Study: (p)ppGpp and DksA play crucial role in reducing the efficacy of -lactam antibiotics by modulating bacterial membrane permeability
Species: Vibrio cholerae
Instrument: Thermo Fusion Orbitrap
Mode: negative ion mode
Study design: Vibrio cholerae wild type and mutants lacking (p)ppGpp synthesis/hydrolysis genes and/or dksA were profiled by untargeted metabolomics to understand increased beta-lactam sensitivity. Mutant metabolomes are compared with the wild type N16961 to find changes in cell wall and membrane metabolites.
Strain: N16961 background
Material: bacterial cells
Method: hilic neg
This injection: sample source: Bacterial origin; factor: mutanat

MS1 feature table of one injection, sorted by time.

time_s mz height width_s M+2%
134 252.9737 1.2e4 25 -
134 624.6626 9.9e3 16 -
136 102.0195 5.9e4 23 -
136 944.0134 5.7e4 28 -
136 693.3361 5.5e4 28 -
136 354.9861 5.3e4 23 -
136 981.3465 4.6e4 25 -
136 835.0111 3.7e4 27 -
136 675.6684 3.1e4 14 -
136 785.6685 3.0e4 30 -
136 127.0166 3.0e4 9 -
136 490.4898 2.9e4 28 -
136 553.3254 2.8e4 28 -
136 500.9879 2.6e4 30 -
136 730.6690 2.4e4 28 -
136 782.3403 2.3e4 30 -
136 482.6545 2.3e4 25 -
136 841.0031 2.1e4 25 -
136 942.0159 2.1e4 27 -
136 925.6800 1.9e4 30 -
136 276.4797 1.9e4 27 -
136 427.6541 1.9e4 27 -
136 891.0094 1.6e4 27 -
136 643.6612 1.6e4 34 -
136 871.3452 1.6e4 34 -
136 606.3287 1.5e4 23 -
136 112.9991 1.5e4 30 -
136 876.0063 1.4e4 30 -
136 438.4851 1.4e4 37 -
136 839.6716 1.4e4 18 -
136 549.9969 1.3e4 18 -
136 129.0137 9.9e3 12 -
136 326.4874 9.4e3 12 -
138 112.9854 5.3e4 23 -
138 982.6771 3.0e4 25 -
138 445.3220 2.7e4 25 -
138 802.6710 2.4e4 27 -
138 159.0662 2.3e4 27 -
138 130.0508 1.5e4 32 -
138 274.4827 1.4e4 20 -
138 176.0387 1.2e4 7 -
138 835.6767 1.1e4 28 -
138 201.1133 1.0e4 14 -
139 128.0352 5.8e4 25 -
139 142.0508 4.1e4 27 -
139 129.0192 3.9e4 18 -
139 158.0822 3.6e4 21 -
139 73.0293 3.3e4 23 -
139 173.0819 2.9e4 20 -
139 268.0829 2.6e4 7 -
139 318.0612 1.1e4 9 -
139 282.0843 8.9e3 11 -
141 162.8422 6.5e4 9 -
141 129.0556 6.1e4 37 -
141 88.0038 4.3e4 25 -
141 144.8696 3.9e4 11 -
141 146.8666 3.8e4 7 -
141 143.0712 3.5e4 67 -
141 157.0869 3.3e4 87 -
141 98.0246 3.3e4 57 -
141 130.8891 2.9e4 9 -
141 128.8920 2.7e4 9 -
141 166.8347 2.7e4 7 -
141 112.0402 2.5e4 9 -
141 144.0665 2.2e4 27 -
141 292.0706 2.0e4 11 -
141 243.1716 1.8e4 7 -
141 257.0781 1.5e4 28 -
141 145.0869 1.4e4 37 -
141 146.0458 1.3e4 12 -
141 185.0819 1.1e4 28 -
141 188.0565 7.2e3 16 -
143 92.0252 6.5e4 27 -
143 166.8360 1.9e4 9 -
143 222.9681 1.6e4 7 -
143 131.0712 1.4e4 50 -
143 161.8423 1.1e4 7 -
143 159.1026 9.2e3 34 -
143 156.0301 6.4e3 9 -
143 169.0869 6.1e3 27 -
145 302.0662 6.4e4 7 -
145 164.8361 5.3e4 12 -
145 151.0611 4.3e4 16 -
145 231.0446 4.2e4 9 -
145 287.0555 3.2e4 9 -
145 265.1327 3.0e4 5 -
145 186.8286 2.3e4 9 -
145 257.1143 2.1e4 7 -
145 282.0332 2.1e4 9 -
145 304.0636 1.8e4 7 -
145 185.1183 1.5e4 35 -
145 115.9205 1.3e4 5 -
145 336.1698 1.3e4 7 -
145 282.0466 1.2e4 12 -
145 82.9540 1.1e4 12 -
145 289.0526 9.3e3 16 -
145 162.0230 9.3e3 7 -
145 156.0665 7.7e3 18 -
145 556.4919 7.7e3 12 -
145 192.9586 7.6e3 11 -
145 558.4895 6.3e3 18 -
147 366.0944 6.3e4 7 -
147 304.8964 6.2e4 18 -
147 256.7672 5.9e4 19 -
147 334.6941 5.9e4 19 -
147 302.8992 5.7e4 19 -
147 260.7615 4.5e4 21 -
147 195.9573 4.5e4 7 -
147 78.0347 3.6e4 7 -
147 330.6998 3.5e4 21 -
147 300.1929 3.1e4 9 -
147 268.9199 3.0e4 19 -
147 181.0273 2.7e4 7 -
147 118.9181 2.6e4 32 -
147 306.8932 2.3e4 5 -
147 166.8605 2.3e4 19 -
147 279.0959 2.2e4 12 -
147 336.6915 2.2e4 23 -
147 244.9405 2.1e4 18 -
147 406.6296 1.8e4 21 -
147 168.8575 1.8e4 19 -
147 408.6268 1.7e4 21 -
147 482.5593 1.7e4 25 -
147 246.9376 1.6e4 7 -
147 262.7589 1.3e4 19 -
147 390.6556 1.2e4 19 -
147 83.0501 1.1e4 9 -
147 484.5565 1.1e4 19 -
147 324.8652 9.4e3 23 -
147 404.6324 7.9e3 27 -
147 554.4949 7.7e3 18 -
147 137.0377 6.3e3 19 -
147 173.1182 5.7e3 14 -
148 254.9352 4.0e4 5 -
148 132.9001 3.8e4 50 -
148 171.1026 3.4e4 296 -
148 218.9833 2.5e4 7 -
148 99.0450 1.8e4 12 -
148 377.1204 1.7e4 19 -
148 466.5854 9.0e3 25 -
148 320.7174 8.8e3 25 -
148 184.0615 8.5e3 9 -
148 199.1340 8.1e3 30 -
148 464.5882 7.5e3 23 -
148 124.0402 7.1e3 28 -
148 183.1026 6.0e3 23 -
150 212.9685 4.8e4 7 -
150 230.9396 4.3e4 7 -
150 156.0068 3.9e4 7 -
150 217.0031 3.1e4 28 -
150 132.8678 2.8e4 23 -
150 112.0168 2.2e4 7 -
150 127.0147 1.9e4 9 -
150 400.0767 1.6e4 7 -
150 281.0878 1.6e4 18 -
150 136.8928 1.5e4 48 -
150 135.0115 1.1e4 23 -
150 410.6242 9.7e3 14 -
150 201.0255 8.9e3 28 -
150 134.8660 8.8e3 27 -
150 232.9756 7.8e3 23 -
150 136.8629 7.7e3 25 -
150 138.8899 5.5e3 12 -
152 162.9569 5.0e4 9 -
152 187.0014 2.6e4 5 -
152 243.9681 2.6e4 7 -
152 263.0191 2.6e4 7 -
152 213.8893 2.5e4 9 -
152 155.0460 2.2e4 7 -
152 215.8864 2.1e4 9 -
152 125.0009 1.8e4 5 -
152 242.7903 1.8e4 27 -
152 134.8647 1.6e4 23 -
152 164.9539 1.4e4 7 -
152 480.5621 1.3e4 21 -
152 147.0297 8.2e3 21 -
152 396.8004 6.7e3 14 -
152 111.0086 6.7e3 18 -
152 540.5182 5.9e3 16 -
154 329.1104 5.1e4 7 -
154 103.0399 2.8e4 9 -
154 233.0084 2.7e4 21 -
154 221.0668 2.5e4 21 -
154 249.0551 1.8e4 7 -
154 227.1040 1.2e4 7 -
154 234.9759 1.2e4 25 -
154 140.0352 9.3e3 27 -
154 398.0276 9.2e3 21 -
154 217.0344 9.1e3 16 -
154 666.8802 8.0e3 18 -
154 436.0015 7.9e3 23 -
154 664.8831 7.2e3 11 -
154 371.0502 6.0e3 7 -
155 330.2036 5.5e4 12 -
155 325.0791 4.1e4 7 -
155 152.0352 3.2e4 199 -
155 352.9717 2.9e4 18 -
155 316.7229 2.8e4 21 -
155 192.9899 2.3e4 20 -
155 318.7200 2.0e4 21 -
